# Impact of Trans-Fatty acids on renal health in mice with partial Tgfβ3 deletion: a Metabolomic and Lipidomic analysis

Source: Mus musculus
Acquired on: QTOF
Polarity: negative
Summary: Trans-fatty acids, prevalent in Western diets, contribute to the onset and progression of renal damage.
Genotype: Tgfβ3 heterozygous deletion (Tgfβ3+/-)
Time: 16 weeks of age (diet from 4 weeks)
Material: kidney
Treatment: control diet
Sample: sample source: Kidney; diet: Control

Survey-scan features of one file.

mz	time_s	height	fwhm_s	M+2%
219.966	1377	1.7e3	51	-
521.991	1378	1.0e3	52	-
281.952	1378	9.3e2	7	-
445.833	1379	9.9e2	4	-
900.950	1379	9.7e2	14	-
740.080	1379	9.6e2	78	-
144.922	1380	1.1e3	48	-
262.911	1380	1.0e3	31	-
255.936	1380	9.3e2	8	-
278.987	1381	3.2e3	124	-
726.963	1381	1.5e3	303	-
267.934	1381	1.0e3	106	-
510.980	1381	9.8e2	4	-
233.946	1382	1.3e3	14	-
200.987	1382	1.0e3	47	-
592.833	1382	1.0e3	15	-
110.978	1384	1.9e3	86	-
660.820	1384	9.7e2	41	-
143.937	1385	1.6e3	24	-
303.882	1386	1.3e3	279	-
236.947	1386	1.3e3	37	-
233.938	1386	1.1e3	8	-
365.890	1387	1.0e3	18	-
372.899	1387	9.7e2	44	-
453.787	1388	1.0e3	29	-
191.931	1389	1.6e3	152	-
152.899	1389	1.2e3	20	-
579.807	1389	9.6e2	30	-
480.880	1389	9.4e2	18	-
248.883	1390	1.3e3	63	-
676.793	1390	9.9e2	59	-
319.890	1391	1.2e3	134	-
291.884	1391	1.2e3	29	-
344.866	1391	9.7e2	7	-
61.989	1393	1.2e3	67	-
184.889	1393	1.1e3	43	-
181.926	1393	1.1e3	34	-
188.947	1394	2.2e3	23	-
666.836	1394	1.1e3	88	-
556.815	1395	9.6e2	15	-
116.986	1397	1.4e3	29	-
804.069	1397	9.4e2	52	-
745.955	1398	3.1e3	426	-
324.889	1398	1.8e3	75	-
236.929	1399	1.3e3	30	-
196.920	1399	1.2e3	111	-
219.951	1400	1.4e3	7	-
233.945	1400	1.2e3	39	-
542.822	1400	1.0e3	27	-
291.887	1400	9.4e2	5	-
878.087	1400	9.3e2	67	-
152.899	1401	1.1e3	17	-
160.976	1402	2.3e3	10	-
143.939	1404	1.4e3	10	-
148.948	1404	9.8e2	25	-
523.778	1404	9.7e2	46	-
233.941	1405	1.1e3	8	-
184.920	1406	1.0e3	18	-
1049.934	1408	9.7e2	205	-
724.952	1409	1.5e3	137	-
494.873	1411	1.0e3	45	-
143.937	1412	1.5e3	12	-
236.931	1415	1.4e3	10	-
295.987	1415	1.1e3	17	-
367.903	1415	1.0e3	68	-
378.918	1416	2.5e3	714	-
191.931	1417	1.7e3	60	-
144.923	1417	1.0e3	12	-
124.934	1418	9.7e2	58	-
453.788	1418	9.7e2	40	-
100.969	1418	9.4e2	7	-
336.860	1420	1.8e3	10	-
738.952	1420	9.4e2	42	-
250.145	1421	9.5e2	14	-
236.927	1422	1.1e3	25	-
295.990	1422	9.6e2	21	-
267.934	1423	1.1e3	29	-
476.830	1426	1.1e3	111	-
160.976	1427	1.8e3	6	-
371.901	1427	1.1e3	135	-
184.890	1428	1.4e3	24	-
550.800	1428	1.1e3	42	-
393.894	1428	1.0e3	26	-
116.986	1430	1.4e3	62	-
520.909	1432	1.3e3	515	-
514.892	1432	1.2e3	502	-
480.879	1432	9.6e2	37	-
542.824	1433	1.0e3	69	-
148.917	1435	1.5e3	203	-
113.942	1435	1.1e3	38	-
248.884	1435	1.1e3	19	-
276.898	1435	9.5e2	14	-
324.886	1437	1.6e3	17	-
582.879	1437	1.2e3	213	-
134.988	1437	1.2e3	14	-
213.015	1437	9.7e2	13	-
344.863	1438	1.3e3	247	-
484.832	1438	9.5e2	27	-
376.927	1439	9.4e2	31	-
188.942	1441	1.9e3	21	-
152.899	1441	1.4e3	35	-
588.896	1441	1.2e3	150	-
618.783	1441	9.7e2	46	-
236.947	1441	9.4e2	34	-
336.864	1442	2.3e3	34	-
188.933	1442	1.6e3	20	-
184.891	1442	1.2e3	10	-
439.888	1442	1.1e3	100	-
731.956	1443	2.0e3	327	-
232.893	1443	9.4e2	15	-
365.889	1444	1.2e3	107	-
110.978	1446	2.0e3	43	-
336.859	1446	1.9e3	11	-
262.912	1446	9.7e2	54	-
258.982	1447	9.9e2	37	-
728.806	1447	9.5e2	86	-
184.920	1448	1.1e3	56	-
61.989	1450	1.3e3	242	-
392.889	1451	1.1e3	12	-
321.894	1452	1.0e3	39	-
239.947	1452	9.9e2	29	-
999.784	1454	1.7e3	20	-
774.948	1456	1.4e3	473	-
88.934	1457	1.1e3	18	-
336.861	1459	2.4e3	28	-
350.864	1460	1.1e3	12	-
466.828	1460	9.7e2	30	-
201.893	1461	1.0e3	5	-
262.911	1463	1.2e3	33	-
248.886	1463	9.6e2	19	-
295.990	1465	1.1e3	18	-
339.877	1466	1.0e3	14	-
217.952	1467	1.3e3	211	-
236.948	1467	1.0e3	39	-
557.812	1467	9.5e2	13	-
160.976	1468	1.8e3	11	-
290.933	1469	1.1e3	13	-
426.969	1470	2.0e3	447	-
256.894	1470	9.9e2	13	-
303.915	1470	9.4e2	8	-
219.951	1471	1.6e3	68	-
342.852	1471	1.2e3	30	-
236.928	1471	1.2e3	57	-
175.910	1471	9.7e2	88	-
308.906	1473	1.1e3	80	-
250.145	1473	1.1e3	50	-
576.974	1473	9.9e2	23	-
975.783	1474	1.1e3	14	-
462.976	1474	1.0e3	43	-
92.903	1476	1.7e3	124	-
166.923	1476	1.1e3	93	-
188.933	1477	1.9e3	28	-
116.986	1477	1.4e3	51	-
404.852	1477	1.2e3	5	-
166.866	1477	1.0e3	25	-
172.909	1478	1.2e3	62	-
233.939	1478	1.1e3	6	-
113.941	1478	1.0e3	74	-
204.891	1481	9.5e2	13	-
367.903	1482	1.1e3	71	-
344.864	1482	1.0e3	19	-
351.905	1482	9.6e2	33	-
447.974	1482	9.6e2	11	-
276.900	1482	9.4e2	17	-
339.988	1483	1.2e3	16	-
328.956	1483	1.2e3	11	-
258.982	1484	1.0e3	22	-
188.887	1484	9.5e2	10	-
384.862	1485	1.3e3	236	-
233.945	1485	1.0e3	20	-
330.893	1486	1.2e3	14	-
523.777	1486	1.1e3	31	-
411.880	1486	1.0e3	54	-
188.941	1487	2.0e3	16	-
143.938	1487	1.7e3	65	-
248.884	1487	1.2e3	20	-
337.873	1488	9.7e2	21	-
188.947	1489	2.1e3	57	-
598.851	1489	1.3e3	475	-
257.918	1489	1.0e3	39	-
148.951	1489	1.0e3	6	-
250.982	1489	1.0e3	23	-
418.848	1490	1.0e3	24	-
340.203	1490	9.7e2	93	-
1146.723	1490	9.4e2	19	-
1001.801	1491	3.0e3	28	24
750.959	1491	1.7e3	438	-
458.863	1491	1.1e3	215	-
398.883	1492	1.4e3	347	-
205.985	1493	1.3e3	18	-
200.986	1493	1.1e3	49	-
166.923	1493	1.0e3	30	-
842.948	1494	9.3e2	58	-
117.936	1495	1.3e3	291	-
443.830	1496	2.8e3	736	-
236.947	1496	1.0e3	7	-
666.838	1496	1.0e3	46	-
175.910	1497	1.0e3	49	-
229.916	1497	9.4e2	48	-
225.915	1500	9.9e2	20	-
